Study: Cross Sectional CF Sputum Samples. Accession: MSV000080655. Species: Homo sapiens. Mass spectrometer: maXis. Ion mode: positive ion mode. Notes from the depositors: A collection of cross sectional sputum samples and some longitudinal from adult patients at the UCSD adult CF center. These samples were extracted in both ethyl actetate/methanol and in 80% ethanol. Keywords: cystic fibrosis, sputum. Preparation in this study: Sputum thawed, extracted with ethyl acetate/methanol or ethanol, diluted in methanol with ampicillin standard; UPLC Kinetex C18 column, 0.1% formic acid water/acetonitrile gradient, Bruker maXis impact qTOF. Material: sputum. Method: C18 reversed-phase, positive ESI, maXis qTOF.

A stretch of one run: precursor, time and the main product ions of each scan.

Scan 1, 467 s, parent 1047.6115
994.5234 (99), 877.4331 (86), 750.5909 (88), 557.2829 (209), 544.3318 (91), 538.4030 (88), 536.3015 (480), 535.3862 (153), 535.2975 (999), 534.3965 (107), 534.0933 (99), 530.3672 (88), 513.7682 (88), 485.8038 (86), 380.2344 (125), 348.1141 (107), 341.2936 (99), 339.3463 (83), 318.8186 (99), 300.1665 (99), 190.0189 (101), 146.9776 (93)

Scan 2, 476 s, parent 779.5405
403.2744 (44), 402.2682 (328), 401.2647 (999), 184.0727 (110), 161.1317 (25)

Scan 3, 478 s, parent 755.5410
695.4641 (78), 572.4783 (35), 403.2723 (39), 402.2692 (191), 401.3292 (42), 401.2653 (999), 390.3087 (41), 389.2999 (76), 378.2682 (130), 377.2663 (304), 376.3172 (37), 363.2952 (38), 358.3099 (57), 339.2818 (39), 265.2654 (35), 204.0924 (47), 191.1827 (55), 186.0784 (40), 184.1083 (48), 184.0731 (333), 147.0139 (40), 146.9792 (68)

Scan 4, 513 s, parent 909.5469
754.5234 (25), 571.2562 (35), 556.2896 (23), 555.2661 (102), 554.2571 (423), 553.2552 (999), 474.0460 (25), 458.4861 (21), 429.0710 (23), 283.0214 (37), 252.1241 (23), 229.1083 (21), 196.8638 (53), 138.1351 (22)

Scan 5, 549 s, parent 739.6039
683.4962 (999), 681.4805 (247), 666.5040 (188), 603.5413 (157), 600.5006 (193), 599.5050 (148), 537.5250 (186), 537.4833 (148), 385.2358 (148), 382.2971 (179), 381.2957 (767), 353.2420 (225), 339.2993 (179), 240.1090 (141), 186.0774 (145), 185.0808 (143), 184.0994 (261), 184.0733 (956), 164.0042 (681), 146.9830 (200), 141.1680 (145), 86.0949 (159)

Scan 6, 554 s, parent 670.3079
656.2842 (100), 655.1546 (118), 654.2863 (404), 653.2816 (999), 599.2250 (306), 598.2197 (396), 597.2191 (610), 542.1567 (208), 541.1631 (417), 452.8218 (108), 409.0737 (265), 386.1724 (101), 370.3231 (108), 355.0068 (159), 338.1141 (108), 329.0963 (137), 314.1089 (123), 262.2556 (103), 245.2840 (131), 184.0733 (808), 177.1105 (118), 147.1142 (113)

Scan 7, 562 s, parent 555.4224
555.4205 (999), 553.3820 (93), 552.5686 (83), 552.4284 (87), 551.6110 (79), 497.2638 (102), 494.5766 (87), 465.2325 (73), 453.2745 (100), 436.1544 (75), 421.1978 (87), 362.0265 (91), 355.1940 (75), 283.2805 (87), 280.2909 (77), 263.2513 (70), 247.9719 (95), 223.0589 (110), 200.8680 (100), 173.0011 (137), 159.1321 (72), 157.0276 (95)

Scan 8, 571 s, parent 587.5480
587.5500 (999), 550.2151 (98), 541.2245 (94), 531.2308 (88), 529.4134 (96), 521.2621 (100), 519.5026 (94), 503.2165 (69), 483.3230 (69), 459.3353 (94), 445.1884 (88), 414.1929 (83), 337.1054 (77), 327.8804 (104), 327.2076 (104), 300.8008 (69), 238.1720 (138), 236.2156 (75), 217.9342 (73), 199.1640 (102), 184.8941 (73), 151.0080 (61)

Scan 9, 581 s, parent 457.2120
455.5050 (130), 454.5036 (190), 337.1477 (221), 322.1856 (130), 283.3203 (130), 254.1451 (137), 247.1046 (221), 246.1009 (999), 229.0843 (146), 226.2468 (149), 215.2106 (160), 212.1102 (151), 210.0970 (125), 206.0853 (123), 195.0891 (146), 190.0163 (135), 179.0563 (137), 170.0744 (156), 147.0500 (123), 142.0613 (118), 137.0717 (149), 129.0355 (165)

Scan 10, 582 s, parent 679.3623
677.3209 (236), 676.3144 (519), 675.3116 (188), 661.3071 (117), 643.2896 (999), 622.3156 (117), 621.3107 (468), 566.2483 (224), 565.2520 (235), 517.4744 (99), 510.1891 (147), 509.1823 (798), 453.1249 (148), 376.0750 (98), 335.1762 (400), 279.1164 (285), 272.2067 (96), 271.2032 (148), 243.1744 (99), 223.0534 (102), 215.1399 (139), 213.1666 (101)

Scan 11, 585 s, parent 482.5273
482.5243 (999), 480.5562 (119), 464.5167 (147), 413.2549 (108), 387.2090 (114), 374.2309 (134), 352.1279 (167), 346.3067 (147), 337.0909 (154), 302.1953 (119), 286.3027 (136), 282.3193 (110), 259.2791 (154), 254.2830 (328), 227.2465 (125), 226.2515 (145), 223.0200 (117), 179.0350 (121), 173.1342 (130), 170.0900 (165), 155.0087 (147), 81.0684 (123)

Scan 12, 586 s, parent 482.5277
482.5263 (999), 466.4168 (130), 464.5165 (240), 455.3381 (132), 413.2838 (119), 333.3280 (121), 302.1509 (121), 297.1715 (139), 286.3099 (143), 284.2952 (124), 258.2737 (134), 255.2908 (158), 254.2802 (321), 252.2665 (156), 226.2501 (180), 221.1363 (130), 211.1475 (132), 187.7898 (143), 150.9985 (158), 123.1122 (130), 109.0990 (141), 106.0742 (173)

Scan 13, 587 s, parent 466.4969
466.4998 (999), 410.3913 (102), 380.1927 (100), 326.3421 (134), 263.0772 (112), 251.0965 (87), 239.1429 (123), 228.2274 (129), 227.1420 (125), 214.2206 (155), 212.0352 (91), 206.0513 (98), 187.0550 (134), 184.8917 (108), 183.0635 (93), 175.0966 (129), 169.0005 (108), 167.0370 (89), 163.0048 (89), 140.0672 (117), 102.0892 (98), 99.0590 (148)

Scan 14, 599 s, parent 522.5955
522.5973 (999), 520.5790 (96), 464.5302 (85), 450.1696 (63), 433.8663 (76), 397.8399 (79), 339.2852 (101), 326.3353 (58), 298.3484 (61), 296.2986 (58), 270.2744 (85), 269.1122 (61), 268.3138 (61), 266.2825 (76), 254.2442 (64), 184.0711 (68), 177.0990 (72), 176.0635 (60), 167.0423 (70), 135.0016 (67), 104.0084 (63), 99.1185 (75)

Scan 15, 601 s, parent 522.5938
522.5937 (999), 520.5815 (121), 506.5301 (104), 465.5191 (111), 463.2700 (127), 442.7296 (98), 381.3329 (98), 296.3354 (94), 290.2313 (105), 284.3148 (153), 279.0069 (165), 273.3314 (117), 270.3161 (125), 255.2809 (130), 254.2667 (115), 217.9195 (92), 184.0744 (117), 177.1117 (107), 162.0617 (94), 159.0692 (117), 102.1172 (92), 88.0425 (115)

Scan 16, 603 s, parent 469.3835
469.3855 (999), 467.4972 (143), 466.5664 (101), 459.1972 (83), 452.4955 (99), 419.8805 (141), 412.1524 (83), 349.2058 (85), 340.2627 (97), 321.7825 (149), 312.3212 (107), 287.1712 (115), 264.1225 (89), 251.2568 (101), 250.2502 (97), 228.2336 (113), 198.8527 (117), 184.8860 (99), 173.0819 (109), 123.0436 (99), 102.0911 (119), 95.0831 (97)

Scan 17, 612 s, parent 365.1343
354.1530 (740), 353.1773 (999), 347.7365 (542), 347.1659 (666), 324.2051 (938), 321.1662 (456), 307.1158 (555), 305.1402 (407), 288.1560 (777), 275.1291 (321), 240.1213 (604), 237.1609 (345), 227.9456 (728), 214.0895 (691), 207.1198 (654), 188.0731 (579), 162.0467 (284), 144.1621 (284), 131.0714 (579), 90.9745 (579)

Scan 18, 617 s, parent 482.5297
482.5277 (999), 465.5265 (122), 464.5127 (174), 421.3331 (115), 338.0196 (88), 337.0997 (243), 335.1457 (131), 315.0790 (101), 283.3138 (105), 281.2436 (99), 271.3246 (92), 259.2917 (94), 254.2902 (320), 226.2568 (101), 218.9103 (131), 190.0415 (97), 184.8838 (96), 177.0329 (88), 176.0662 (128), 156.9606 (94), 124.9344 (88), 87.9737 (107)

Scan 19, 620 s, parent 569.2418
522.5609 (101), 465.5197 (97), 464.5080 (99), 371.0348 (111), 339.2554 (133), 311.3164 (121), 300.3018 (119), 299.9502 (113), 286.8617 (101), 286.3300 (97), 281.2948 (150), 274.9874 (125), 263.0674 (140), 208.8859 (111), 175.0384 (121), 164.9213 (999), 156.1346 (131), 153.1262 (162), 151.1059 (109), 142.9379 (206), 109.0657 (111), 80.9522 (131)

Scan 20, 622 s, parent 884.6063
884.6068 (999), 866.5162 (55), 861.0242 (62), 770.4814 (55), 742.6671 (54), 741.5407 (52), 718.4193 (46), 709.5168 (64), 703.5775 (55), 698.7084 (45), 654.8743 (54), 545.2747 (59), 413.2997 (71), 354.2129 (61), 347.0955 (65), 258.1701 (57), 238.2643 (47), 234.1003 (45), 232.9034 (54), 227.1988 (55), 184.0707 (71), 108.9370 (45)

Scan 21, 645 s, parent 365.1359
363.1770 (457), 354.2614 (328), 302.1645 (471), 241.2747 (885), 241.1080 (514), 225.0882 (642), 201.0849 (585), 200.0910 (728), 190.9081 (913), 184.8996 (657), 171.0091 (842), 158.9841 (400), 158.9666 (657), 146.0778 (628), 131.0714 (642), 109.0719 (999)

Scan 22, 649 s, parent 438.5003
438.4988 (999), 423.4145 (88), 420.4948 (64), 389.1861 (67), 343.2165 (70), 325.9172 (75), 242.2816 (80), 214.2546 (85), 213.9870 (72), 213.0981 (89), 204.9818 (70), 204.0579 (82), 176.0668 (114), 175.0724 (92), 162.9052 (112), 162.0487 (75), 147.0111 (80), 138.0810 (76), 135.0055 (76), 134.0141 (70), 104.0079 (73), 97.0978 (88)

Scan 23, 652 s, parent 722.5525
722.5543 (999), 666.5662 (58), 666.4697 (86), 592.6302 (55), 543.4922 (75), 542.4886 (135), 490.9672 (55), 446.7131 (52), 364.2572 (64), 362.2704 (104), 361.2744 (173), 330.3189 (65), 280.2774 (57), 279.2687 (78), 262.1656 (58), 216.9286 (59), 187.0415 (59), 184.0735 (149), 164.0140 (61), 149.1356 (51), 109.0991 (57), 46.0605 (59)

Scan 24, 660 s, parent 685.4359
685.4338 (999), 665.4532 (135), 496.2730 (130), 479.1682 (146), 412.8518 (166), 395.9032 (146), 341.3020 (139), 328.9079 (130), 316.2832 (137), 315.9580 (160), 297.2779 (125), 289.1561 (125), 285.0098 (153), 265.2615 (178), 222.8870 (125), 208.1714 (125), 194.1134 (150), 162.0621 (125), 158.9608 (148), 148.0041 (155), 140.9722 (130), 135.0061 (367)

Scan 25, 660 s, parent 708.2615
708.2632 (384), 687.2427 (123), 686.2416 (92), 685.2361 (253), 671.2082 (80), 670.2402 (107), 669.2385 (650), 668.3632 (66), 668.2401 (362), 667.2371 (999), 663.4583 (110), 458.2354 (76), 408.9466 (64), 369.7951 (63), 290.8721 (65), 276.0334 (64), 222.8778 (71), 190.0192 (65), 185.1295 (62), 185.0743 (85), 184.0734 (278), 164.9189 (144)

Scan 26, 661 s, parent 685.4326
685.4357 (999), 665.4728 (80), 660.8552 (83), 557.3310 (84), 553.3724 (94), 452.8004 (75), 431.3599 (84), 428.2483 (121), 411.3098 (83), 349.9540 (91), 322.1752 (86), 314.8737 (81), 281.1364 (80), 274.8555 (97), 253.1006 (78), 226.9455 (102), 216.9232 (131), 196.8648 (91), 191.9120 (80), 184.0681 (100), 172.1158 (91), 133.0842 (142)

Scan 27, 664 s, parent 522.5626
522.5625 (999), 482.4693 (115), 466.8075 (95), 391.2964 (115), 383.1404 (97), 338.3444 (101), 332.8455 (128), 317.1002 (108), 310.2909 (97), 284.2919 (97), 271.2914 (114), 270.2811 (101), 260.9470 (101), 226.9481 (117), 216.9291 (194), 191.1747 (103), 191.0868 (92), 176.0712 (105), 172.9933 (97), 158.9697 (110), 112.0906 (108), 107.9641 (128)

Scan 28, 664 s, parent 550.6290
550.6214 (999), 520.5688 (129), 509.5606 (124), 424.2183 (144), 402.7275 (144), 354.9655 (151), 344.8513 (135), 323.1395 (151), 320.1910 (135), 299.3344 (151), 294.9482 (133), 285.8862 (142), 244.9199 (133), 242.8461 (142), 233.0308 (124), 225.8824 (137), 218.9238 (171), 216.9190 (166), 203.8940 (133), 198.8642 (129), 177.1149 (133), 163.0073 (135)

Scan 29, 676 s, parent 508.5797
508.5809 (999), 506.2539 (37), 463.5144 (38), 449.4858 (46), 381.2126 (40), 288.9495 (40), 283.1097 (43), 270.9770 (37), 264.2686 (111), 256.2914 (44), 252.2688 (58), 250.0610 (39), 236.2343 (265), 213.1220 (37), 184.8872 (39), 176.0669 (42), 174.9623 (46), 161.8266 (40), 147.0140 (40), 135.0056 (39), 124.0823 (38), 81.0667 (62)

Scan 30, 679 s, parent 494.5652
494.5639 (999), 376.1874 (85), 371.1687 (93), 327.1612 (84), 320.3509 (87), 307.1018 (85), 302.7938 (93), 282.2808 (84), 268.0431 (84), 258.0551 (84), 255.0652 (85), 244.8437 (92), 236.2312 (117), 235.0593 (128), 176.0742 (114), 162.9945 (168), 162.0189 (97), 147.0116 (97), 134.0192 (109), 120.0021 (101), 115.0713 (108), 90.9764 (103)

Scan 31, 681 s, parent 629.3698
629.3694 (999), 563.3531 (82), 558.4797 (174), 553.3218 (85), 497.2670 (111), 496.2715 (150), 431.0824 (106), 391.8933 (76), 322.1424 (90), 316.2291 (83), 283.2567 (77), 226.9544 (142), 211.9942 (82), 206.9706 (74), 198.8637 (74), 195.9728 (77), 183.9005 (81), 162.0489 (74), 158.9638 (105), 123.0413 (81), 113.0246 (106), 90.9744 (98)

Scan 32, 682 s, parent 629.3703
629.3700 (999), 627.5621 (88), 575.4922 (84), 559.4886 (78), 558.4798 (154), 552.3384 (65), 535.6059 (69), 412.6728 (69), 369.2098 (73), 365.0542 (82), 298.9898 (72), 249.0807 (84), 221.8665 (69), 190.0280 (68), 177.1539 (96), 176.0663 (99), 172.9929 (80), 166.8671 (68), 164.9155 (69), 147.0143 (82), 104.0081 (68), 85.0285 (72)

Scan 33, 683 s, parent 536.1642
518.4916 (137), 504.1040 (145), 416.0375 (160), 415.0715 (157), 415.0347 (180), 344.9711 (150), 302.9908 (119), 300.3081 (157), 300.0607 (131), 299.3071 (162), 299.0582 (765), 282.3090 (164), 282.2766 (273), 281.0530 (198), 280.2621 (165), 263.2555 (172), 262.2512 (999), 250.2506 (237), 225.0474 (193), 216.9238 (121), 198.8599 (132), 149.0443 (181)

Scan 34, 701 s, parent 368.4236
368.4245 (999), 325.3230 (132), 324.3250 (97), 296.1819 (139), 286.7440 (91), 231.0989 (82), 226.9473 (82), 224.1172 (137), 219.1483 (80), 213.1163 (130), 184.8925 (115), 176.0658 (130), 175.8128 (111), 162.9963 (82), 159.1096 (124), 147.0141 (80), 119.0806 (102), 108.0591 (111), 104.0042 (178), 85.1055 (89), 82.9480 (141), 80.9487 (91)

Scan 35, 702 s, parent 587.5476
587.5455 (999), 408.8745 (113), 363.1888 (95), 311.8301 (91), 304.1238 (95), 281.9071 (90), 281.2966 (104), 280.9800 (95), 273.1348 (125), 271.0132 (107), 257.1651 (111), 253.2242 (97), 226.9512 (197), 216.9170 (97), 208.8945 (120), 191.0319 (95), 176.0647 (93), 158.9617 (95), 148.0331 (91), 103.0980 (109), 96.9200 (116), 83.0820 (127)

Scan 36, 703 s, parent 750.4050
713.3842 (56), 712.3778 (146), 711.3757 (345), 710.5039 (49), 710.3839 (356), 709.3811 (999), 705.4714 (57), 648.4597 (48), 459.2443 (54), 446.3302 (49), 361.2676 (58), 360.9641 (46), 337.1202 (46), 305.2790 (52), 262.9447 (53), 216.9260 (45), 184.0700 (57), 167.1396 (51), 164.0070 (94), 119.9999 (46), 105.0692 (76), 56.9296 (52)

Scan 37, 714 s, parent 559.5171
559.5189 (999), 557.5428 (122), 556.5434 (204), 543.1885 (152), 473.3418 (115), 453.1648 (145), 452.4330 (115), 438.5161 (127), 374.3817 (155), 333.1758 (106), 323.1862 (141), 264.8537 (106), 226.9534 (155), 216.9219 (129), 198.8727 (145), 176.0634 (117), 162.9922 (127), 162.0596 (145), 158.9655 (120), 152.9813 (145), 137.1349 (103), 86.8937 (113)

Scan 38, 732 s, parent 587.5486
587.5477 (999), 585.6446 (60), 581.5386 (56), 519.2781 (58), 516.7625 (59), 447.4159 (64), 371.1277 (66), 310.8837 (66), 275.9483 (73), 274.8893 (59), 260.9572 (57), 255.0596 (79), 245.9669 (61), 233.0301 (87), 226.9496 (97), 216.9222 (72), 190.0255 (57), 176.0690 (70), 147.0155 (82), 135.0014 (59), 121.0653 (75), 106.9526 (58)

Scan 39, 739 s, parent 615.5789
615.5773 (999), 423.9933 (137), 420.9915 (148), 375.0761 (131), 358.0705 (168), 357.0655 (572), 356.0651 (185), 355.0681 (298), 321.1660 (148), 303.0537 (189), 301.0542 (252), 300.0647 (189), 299.0605 (204), 287.0034 (157), 285.7280 (128), 285.0067 (133), 283.0547 (139), 269.9797 (128), 239.0940 (246), 229.0452 (148), 216.9192 (322), 167.0504 (141)

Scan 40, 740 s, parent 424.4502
424.4495 (999), 327.0394 (121), 316.1913 (93), 312.3219 (121), 308.9933 (112), 278.1416 (89), 257.2631 (117), 256.2579 (98), 232.0944 (100), 213.0207 (98), 201.2048 (184), 200.2007 (198), 176.0634 (100), 172.1890 (115), 138.0536 (126), 135.0015 (122), 104.0064 (91), 96.0784 (112), 90.9841 (103), 89.0584 (115), 88.0744 (103), 80.9512 (110)

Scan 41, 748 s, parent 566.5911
564.6011 (139), 563.7307 (141), 521.5628 (185), 466.5358 (160), 426.4258 (165), 325.7060 (130), 324.2975 (130), 311.3141 (234), 310.3496 (267), 310.3109 (420), 299.3110 (155), 282.2791 (999), 268.2900 (132), 259.0231 (146), 226.9517 (260), 172.1154 (137), 162.0453 (155), 161.0913 (130), 158.9608 (183), 135.1420 (137), 104.0060 (148), 95.0830 (146)

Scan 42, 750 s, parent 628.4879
561.5047 (216), 560.4974 (999), 527.9922 (126), 455.0620 (105), 437.1926 (117), 405.9690 (126), 400.2813 (107), 362.2343 (132), 319.0356 (121), 307.8303 (109), 283.2547 (113), 268.3035 (113), 234.0272 (105), 198.8612 (107), 164.9239 (126), 162.0593 (122), 158.9632 (122), 145.9361 (132), 134.0491 (124), 100.1261 (113), 85.9105 (126), 65.9502 (147)

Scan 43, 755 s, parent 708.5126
705.5002 (109), 665.4556 (267), 664.4557 (280), 663.4536 (808), 639.4937 (115), 609.3966 (382), 608.3965 (663), 607.3909 (999), 552.3295 (320), 551.3277 (930), 497.2798 (183), 496.2634 (219), 495.2666 (422), 439.2289 (122), 439.1956 (147), 383.1374 (135), 319.0154 (119), 184.0728 (143), 176.0637 (140), 172.0302 (114), 163.0062 (124), 115.0738 (130)

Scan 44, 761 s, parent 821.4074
703.4504 (103), 688.9622 (105), 688.4350 (176), 686.4318 (426), 685.4337 (999), 586.5031 (103), 577.8741 (103), 393.0235 (103), 226.9557 (111), 216.9244 (170), 164.1204 (109), 163.0906 (218), 162.1031 (241), 160.0836 (180), 159.1091 (109), 158.9662 (109), 158.1311 (116), 156.1417 (109), 156.1153 (121), 156.0970 (180), 154.1015 (121), 146.9799 (102)

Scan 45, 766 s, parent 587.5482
587.5461 (999), 385.1355 (132), 337.1062 (101), 306.2737 (107), 303.1159 (143), 300.1606 (103), 281.0101 (141), 253.9365 (109), 229.1209 (136), 227.9578 (109), 226.9498 (149), 216.9138 (147), 184.8891 (117), 176.0687 (113), 164.9089 (109), 158.9638 (113), 156.9805 (105), 152.9616 (122), 147.0142 (189), 105.0062 (105), 90.9762 (128), 86.1042 (130)

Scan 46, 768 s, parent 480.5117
480.5127 (999), 478.5389 (106), 289.9409 (90), 276.0403 (92), 242.2796 (108), 239.1491 (92), 239.0170 (88), 229.0125 (92), 228.2310 (123), 226.9536 (88), 218.9169 (150), 216.9200 (348), 195.9734 (90), 184.8880 (114), 178.0234 (105), 176.0660 (116), 148.9342 (113), 134.0700 (100), 134.0170 (114), 90.9803 (101), 85.0982 (93), 80.9523 (96)

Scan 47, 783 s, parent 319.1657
319.1662 (999), 304.1413 (183), 302.1338 (125), 280.1476 (115), 279.1503 (139), 278.3040 (68), 278.1397 (280), 277.1412 (94), 263.1225 (89), 261.1270 (183), 260.1065 (99), 238.1104 (122), 237.1091 (134), 236.1001 (132), 214.1189 (59), 213.1134 (284), 212.1029 (120), 158.9668 (89), 141.0879 (103)

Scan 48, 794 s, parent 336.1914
336.1894 (488), 319.1676 (360), 296.2191 (148), 296.1496 (999), 295.2175 (172), 279.1597 (179), 278.0747 (165), 246.1062 (153), 222.0888 (292), 218.0869 (141), 213.1148 (151), 196.0834 (217), 173.0788 (137), 172.0868 (434), 165.8288 (148), 149.0674 (137), 148.0891 (353), 147.0905 (391), 124.0856 (295), 107.0626 (200), 106.0659 (179), 91.9898 (186)

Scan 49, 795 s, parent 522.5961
522.5940 (999), 520.5086 (48), 517.5195 (39), 477.1888 (39), 476.1992 (51), 467.9711 (50), 465.2209 (35), 463.9246 (46), 444.2574 (39), 359.1836 (39), 354.2609 (61), 324.3191 (52), 312.1172 (35), 294.0468 (47), 270.3141 (42), 252.8725 (41), 216.9169 (38), 212.1158 (52), 184.8885 (39), 184.0734 (101), 161.0689 (41), 85.0998 (90)

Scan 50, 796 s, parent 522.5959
522.5970 (999), 520.7717 (63), 503.2429 (59), 491.2918 (60), 486.0098 (63), 484.2469 (61), 482.0735 (78), 459.9511 (59), 436.7266 (72), 363.2333 (77), 337.2549 (65), 298.2066 (67), 295.2514 (71), 289.6997 (61), 268.1371 (60), 256.1358 (58), 185.8873 (71), 184.0730 (133), 167.9834 (79), 132.9280 (66), 124.0954 (70), 88.0424 (63)

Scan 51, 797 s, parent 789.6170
733.5062 (51), 726.5482 (60), 725.5549 (80), 666.4878 (70), 651.5330 (54), 606.5486 (100), 605.5523 (76), 604.5334 (84), 603.5303 (103), 403.8803 (46), 336.2553 (48), 298.9726 (41), 203.1108 (44), 185.0731 (125), 184.1057 (89), 184.0726 (999), 184.0273 (44), 146.9805 (41), 139.8693 (42), 139.0828 (40), 104.1095 (78), 86.0975 (39)

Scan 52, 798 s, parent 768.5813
768.5894 (85), 709.5128 (126), 666.7286 (70), 654.5680 (63), 630.5736 (85), 629.5554 (70), 629.5433 (77), 627.5303 (86), 563.5460 (61), 416.8671 (70), 378.2816 (68), 306.9062 (65), 296.8556 (85), 247.2363 (60), 226.9487 (121), 185.0772 (70), 184.0721 (999), 164.0036 (109), 148.9799 (69), 146.9800 (67), 120.9688 (65), 54.0043 (74)

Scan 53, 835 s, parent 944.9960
945.0003 (999), 866.6100 (313), 860.6454 (306), 848.7256 (313), 828.7771 (373), 826.6552 (386), 800.7019 (293), 785.7365 (306), 777.9933 (360), 754.9940 (386), 748.8289 (446), 728.9921 (280), 666.5966 (306), 641.6894 (353), 608.3740 (333), 606.2625 (406), 565.6735 (413), 549.7030 (273), 484.7932 (300), 442.7637 (306), 281.1265 (353), 259.9043 (400)
